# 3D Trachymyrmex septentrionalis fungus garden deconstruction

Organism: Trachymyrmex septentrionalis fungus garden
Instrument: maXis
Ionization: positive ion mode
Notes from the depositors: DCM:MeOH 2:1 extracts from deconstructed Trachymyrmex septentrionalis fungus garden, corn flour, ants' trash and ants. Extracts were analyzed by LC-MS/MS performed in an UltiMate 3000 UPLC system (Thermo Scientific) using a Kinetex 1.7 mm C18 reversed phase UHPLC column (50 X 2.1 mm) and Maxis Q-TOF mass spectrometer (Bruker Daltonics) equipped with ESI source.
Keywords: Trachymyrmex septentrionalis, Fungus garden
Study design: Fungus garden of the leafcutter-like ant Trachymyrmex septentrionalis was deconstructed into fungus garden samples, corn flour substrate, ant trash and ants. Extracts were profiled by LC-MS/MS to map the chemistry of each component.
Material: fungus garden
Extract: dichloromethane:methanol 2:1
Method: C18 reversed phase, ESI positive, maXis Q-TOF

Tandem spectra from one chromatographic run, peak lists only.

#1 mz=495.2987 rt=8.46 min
Top: m/z 495.298
Low: m/z 97.104, 111.123, 123.104, 146.961, 158.158, 171.116, 178.116, 197.088, 203.105, 249.063, 269.302, 270.316, 300.322, 340.398, 357.208, 360.321, 361.322, 363.209, 373.199, 452.309, 474.394, 475.397, 492.398, 492.475, 492.550, 493.409, 493.548

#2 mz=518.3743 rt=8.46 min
Top: m/z 361.192
High: m/z 417.254
Mid: m/z 305.129, 362.196, 473.312
Low: m/z 249.069, 270.314, 306.135, 363.197, 418.255

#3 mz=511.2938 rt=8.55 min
Top: m/z 508.579
High: m/z 509.584, 511.292
Low: m/z 256.301, 284.330

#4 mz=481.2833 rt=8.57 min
Top: m/z 481.280
Mid: m/z 256.300, 328.355
Low: m/z 127.115, 135.118, 142.950, 198.147, 203.091, 228.264, 247.240, 256.254, 258.180, 267.282, 275.116, 284.332, 285.346, 299.046, 329.174, 329.357, 336.362, 340.277, 368.345, 382.372, 439.309, 466.500, 478.308, 478.535, 479.238

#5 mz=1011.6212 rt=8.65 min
Top: m/z 1011.619
High: m/z 1009.597
Low: m/z 146.981, 147.049, 164.919, 173.122, 190.906, 205.919, 250.859, 312.329, 396.461, 416.171, 438.193, 449.245, 452.461, 471.421, 512.332, 595.387, 600.321, 606.151, 654.262, 805.583, 867.534, 927.541, 992.668, 1007.605, 1008.645, 1009.106

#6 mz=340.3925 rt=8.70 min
Top: m/z 340.392
Mid: m/z 338.342
Low: m/z 95.088, 100.082, 111.117, 128.107, 136.119, 145.104, 173.135, 185.134, 191.184, 282.280, 310.345

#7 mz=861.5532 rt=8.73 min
Top: m/z 415.175, 527.298
High: m/z 471.236
Mid: m/z 163.112, 259.170, 416.179, 472.239, 528.304, 563.228, 581.243, 619.291
Low: m/z 107.054, 149.059, 205.117, 219.177, 267.122, 323.185, 417.179, 564.239, 582.228, 583.365, 620.294, 637.307, 675.356, 676.359, 731.428, 732.418, 861.562

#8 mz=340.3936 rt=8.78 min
Top: m/z 340.393
Mid: m/z 338.342
Low: m/z 95.085, 111.090, 111.114, 114.095, 124.130, 128.111, 150.138, 151.149, 182.160, 185.142, 223.092, 227.145, 296.331, 297.340, 298.309, 320.326, 321.310

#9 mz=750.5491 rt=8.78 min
Top: m/z 750.550
Low: m/z 496.325

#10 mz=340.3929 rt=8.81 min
Top: m/z 340.393
High: m/z 338.341
Low: m/z 98.100, 102.093, 114.093, 116.107, 130.121, 131.086, 200.197, 280.307, 282.276, 297.324, 322.347

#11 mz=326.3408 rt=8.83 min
Top: m/z 326.339
Low: m/z 126.127, 149.058, 171.077, 173.108, 185.109, 199.123, 204.877, 223.000, 256.124, 269.090, 279.079, 280.092, 280.301, 283.131, 284.308, 306.292, 310.322, 324.329

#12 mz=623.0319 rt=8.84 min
Top: m/z 540.004, 623.032
High: m/z 477.987, 558.016
Mid: m/z 393.969, 413.976, 415.972, 455.986, 475.991, 541.009, 620.706
Low: m/z 248.978, 269.936, 289.945, 290.928, 291.940, 329.956, 331.953, 333.951, 341.204, 349.962, 351.960, 353.954, 373.964, 395.967, 457.983, 478.989, 559.018
